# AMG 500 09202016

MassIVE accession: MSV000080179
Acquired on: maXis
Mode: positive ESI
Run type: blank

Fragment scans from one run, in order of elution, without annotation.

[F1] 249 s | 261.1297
136.0475 15.1
182.0583 4.4
218.1339 8.8
261.1270 100.0

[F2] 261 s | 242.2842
241.1393 10.0
242.2848 100.0

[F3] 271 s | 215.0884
77.0384 15.3
190.9275 14.0
210.9251 11.4
215.0918 100.0

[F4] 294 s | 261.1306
232.1913 10.6
237.0083 13.2
259.1090 4.0
261.1299 100.0

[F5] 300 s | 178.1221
91.0521 13.9
119.0451 28.5
178.1210 100.0

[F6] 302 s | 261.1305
89.0608 9.0
199.1708 9.8
261.1304 100.0

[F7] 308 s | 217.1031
90.9746 10.7
135.0041 13.3
135.1184 11.0
187.9422 10.3
192.9136 7.3
210.9221 3.7
215.0899 10.3
217.1063 100.0

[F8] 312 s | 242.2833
241.1021 15.3
241.1722 5.7
242.2430 10.3
242.2817 100.0

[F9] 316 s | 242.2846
120.9550 12.5
127.0521 11.2
192.9077 7.9
235.9310 12.8
242.2862 100.0

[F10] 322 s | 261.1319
186.0697 3.5
195.0123 8.3
232.1194 7.3
244.1660 9.2
259.1168 16.9
261.1313 100.0

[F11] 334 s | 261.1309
175.1218 24.5
198.1817 62.3
203.8810 66.7
206.1269 100.0

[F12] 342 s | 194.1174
193.1183 11.0
194.1169 100.0

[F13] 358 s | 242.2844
241.2737 3.7
242.2814 100.0
242.3704 10.2

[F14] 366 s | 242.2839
85.1080 7.2
113.0506 8.4
121.0681 10.3
161.1308 6.0
242.2867 100.0

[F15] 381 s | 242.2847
85.1045 28.3
102.0515 5.8
127.1504 9.2
149.0081 5.2
219.1969 5.0
242.2862 100.0

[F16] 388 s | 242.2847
85.0996 10.9
242.2867 100.0

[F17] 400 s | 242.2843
99.1214 10.9
200.2025 11.2
242.2862 100.0

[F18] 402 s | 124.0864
123.0830 13.1
123.1140 13.5
123.9664 9.3
124.0884 100.0

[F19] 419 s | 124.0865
121.9648 10.3
124.0875 100.0

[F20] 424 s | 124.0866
83.0607 16.6
84.0434 14.7
124.0874 100.0

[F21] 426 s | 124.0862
83.0593 14.4
124.0867 100.0

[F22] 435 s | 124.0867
123.0909 10.2
123.1164 7.6
123.9653 12.1
124.0871 100.0

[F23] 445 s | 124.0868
83.0608 25.3
124.0904 100.0

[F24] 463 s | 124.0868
123.0909 31.1
124.0873 100.0

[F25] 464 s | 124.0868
108.0461 9.3
124.0857 100.0

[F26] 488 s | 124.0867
123.0886 8.5
124.0475 16.0
124.0858 100.0

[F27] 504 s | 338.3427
86.0609 8.9
97.0660 15.0
135.1180 12.3
142.1257 15.4
163.1447 9.4
170.1530 14.1
191.1794 21.0
198.1906 10.4
207.2148 10.2
212.1913 10.2
261.2589 15.6
303.3062 12.1
321.3149 16.2
338.3379 100.0

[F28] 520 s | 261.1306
233.0983 8.8
259.1158 46.0
261.1310 100.0

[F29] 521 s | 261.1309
90.9779 10.3
171.1155 5.4
220.8681 6.9
258.3048 6.9
259.1193 9.1
261.1318 100.0

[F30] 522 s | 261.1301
133.0863 8.2
161.0964 7.2
188.0915 6.5
198.1868 7.7
205.0803 6.3
233.1310 7.0
259.1162 6.1
261.1294 100.0
